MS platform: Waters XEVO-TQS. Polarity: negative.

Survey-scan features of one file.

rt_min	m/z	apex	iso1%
5.14	204.863	3.2e6	-
5.14	151.213	2.6e6	-
5.14	204.799	2.0e6	-
5.14	128.037	1.8e6	-
5.14	301.979	1.8e6	-
5.18	116.704	1.1e7	-
5.18	206.143	1.0e7	-
5.18	116.576	9.8e6	-
5.18	254.926	9.0e6	-
5.18	254.798	7.9e6	-
5.18	123.491	6.3e6	-
5.18	125.668	6.2e6	-
5.18	125.476	4.3e6	-
5.18	204.287	4.0e6	-
5.18	450.109	3.8e6	-
5.18	203.198	3.5e6	-
5.18	127.845	3.3e6	-
5.18	296.474	2.8e6	-
5.18	282.582	2.5e6	-
5.18	450.814	2.5e6	-
5.18	284.374	2.2e6	-
5.23	216.578	1.1e7	-
5.23	283.030	9.2e6	-
5.23	255.438	7.4e6	-
5.23	125.604	6.0e6	-
5.23	178.678	5.6e6	-
5.23	303.964	5.0e6	-
5.23	217.347	5.0e6	-
5.23	151.021	3.5e6	-
5.23	150.893	3.3e6	-
5.23	255.630	2.3e6	-
5.23	450.878	1.9e6	-
5.23	246.988	1.2e6	-
5.27	217.155	1.2e7	-
5.27	282.838	9.6e6	-
5.27	123.811	9.0e6	-
5.27	216.450	8.6e6	-
5.27	255.374	8.3e6	-
5.27	283.350	7.8e6	-
5.27	255.246	7.4e6	-
5.27	282.646	6.1e6	-
5.27	294.361	5.2e6	-
5.27	123.427	4.4e6	-
5.27	292.249	3.8e6	-
5.27	294.233	3.7e6	-
5.27	292.312	3.6e6	-
5.27	146.859	3.2e6	-
5.27	449.789	3.0e6	-
5.27	150.573	2.6e6	-
5.27	127.781	2.4e6	-
5.27	146.795	2.1e6	-
5.27	292.184	1.9e6	-
5.27	298.458	1.7e6	-
5.31	216.642	1.2e7	-
5.31	283.222	9.2e6	-
5.31	282.966	9.0e6	-
5.31	178.998	5.0e6	-
5.31	294.297	4.1e6	-
5.31	146.603	4.0e6	-
5.31	146.987	3.8e6	-
5.31	256.398	3.6e6	-
5.31	146.923	3.4e6	-
5.31	201.022	3.3e6	-
5.31	147.051	3.3e6	-
5.31	449.853	3.2e6	-
5.31	150.957	3.2e6	-
5.31	299.098	3.2e6	-
5.31	256.270	2.5e6	-
5.31	477.827	2.5e6	-
5.31	146.539	2.3e6	-
5.31	314.206	2.2e6	-
5.31	205.119	1.9e6	-
5.36	123.683	7.6e6	-
5.36	116.448	7.4e6	-
5.36	123.619	7.2e6	-
5.36	208.064	4.1e6	-
5.36	303.195	4.0e6	-
5.36	450.430	3.5e6	-
5.36	207.360	3.3e6	-
5.36	146.667	3.3e6	-
5.36	478.339	2.5e6	-
5.36	150.765	2.5e6	-
5.36	301.595	2.4e6	-
5.36	478.211	2.4e6	-
5.36	206.335	2.2e6	-
5.36	283.734	2.1e6	-
5.36	303.131	2.1e6	-
5.36	150.509	1.5e6	-
5.40	116.833	1.3e7	-
5.40	283.478	7.7e6	-
5.40	449.917	4.4e6	-
5.40	283.926	2.1e6	-
5.40	477.763	2.1e6	-
5.40	449.725	1.9e6	-
5.45	255.118	8.2e6	-
5.45	164.978	3.7e6	-
5.45	450.302	3.3e6	-
5.45	200.829	3.2e6	-
5.45	150.829	2.8e6	-
5.45	283.990	2.2e6	-
5.45	255.886	2.1e6	-
5.45	310.365	1.9e6	-
5.49	179.382	4.9e6	-
5.49	295.065	3.2e6	-
5.49	478.403	2.4e6	-
5.49	314.526	2.3e6	-
5.49	256.014	2.0e6	-
5.49	255.758	1.9e6	-
5.49	296.218	1.9e6	-
5.49	217.795	1.7e6	-
5.53	216.835	1.3e7	-
5.53	116.640	1.1e7	-
5.53	254.990	9.9e6	-
5.53	255.054	9.8e6	-
5.53	117.217	9.2e6	-
5.53	255.182	8.1e6	-
5.53	255.310	7.2e6	-
5.53	255.502	6.0e6	-
5.53	478.147	2.8e6	-
5.53	120.994	2.7e6	-
5.53	256.206	2.7e6	-
5.53	223.301	1.9e6	-
5.58	216.707	1.4e7	-
5.58	217.027	1.3e7	-
5.58	217.091	1.3e7	-
5.58	165.042	4.3e6	-
5.58	223.557	3.3e6	-
5.58	224.005	3.0e6	-
5.58	127.909	1.9e6	-
5.58	392.625	1.8e6	-
5.58	221.252	1.7e6	-
5.58	62.283	1.6e6	-
5.58	394.674	1.4e6	-
5.62	116.769	1.1e7	-
5.62	283.158	9.2e6	-
5.62	254.862	8.1e6	-
5.62	125.732	6.5e6	-
5.62	210.945	6.3e6	-
5.62	211.201	5.9e6	-
5.62	125.540	5.4e6	-
5.62	210.753	4.8e6	-
5.62	164.914	4.7e6	-
5.62	210.689	4.1e6	-
5.62	210.497	4.0e6	-
5.62	211.329	3.1e6	-
5.62	478.019	2.9e6	-
5.62	478.595	2.2e6	-
5.62	256.334	2.1e6	-
5.62	392.753	1.7e6	-
5.67	116.961	1.3e7	-
5.67	205.311	8.9e6	-
5.67	203.262	6.1e6	-
5.67	294.425	4.3e6	-
5.67	211.265	3.9e6	-
5.67	297.178	3.7e6	-
5.67	207.552	3.7e6	-
5.67	210.625	3.4e6	-
5.67	301.211	2.7e6	-
5.67	216.258	2.5e6	-
5.67	223.365	2.4e6	-
5.71	117.153	1.3e7	-
5.71	124.195	5.3e6	-
5.71	312.158	4.8e6	-
5.71	450.237	4.6e6	-
5.71	255.566	3.9e6	-
5.71	178.550	3.3e6	-
5.71	255.694	3.0e6	-
5.71	283.670	2.9e6	-
5.71	165.234	2.2e6	-
5.71	284.310	1.8e6	-
5.71	179.447	1.8e6	-
5.75	283.542	6.3e6	-
5.75	282.710	6.2e6	-
5.75	125.412	4.3e6	-
5.75	164.722	3.8e6	-
5.75	222.020	3.1e6	-
5.75	221.956	3.0e6	-
5.75	217.411	3.0e6	-
5.75	301.915	2.5e6	-
5.75	325.601	2.5e6	-
5.75	256.142	2.3e6	-
5.75	150.637	2.2e6	-
5.75	403.508	1.4e6	-
5.80	116.512	8.8e6	-
5.80	217.283	7.1e6	-
5.80	283.606	4.5e6	-
5.80	449.981	4.1e6	-
5.80	61.771	4.0e6	-
5.80	283.862	2.6e6	-
5.80	283.798	2.4e6	-
5.84	217.219	9.9e6	-
5.84	283.094	9.2e6	-
5.84	125.988	7.2e6	-
5.84	450.558	3.2e6	-
5.84	297.306	2.6e6	-
5.84	284.246	2.5e6	-
5.84	175.157	2.2e6	-
5.84	174.837	2.0e6	-
5.84	225.989	1.9e6	-
5.84	115.360	1.8e6	-
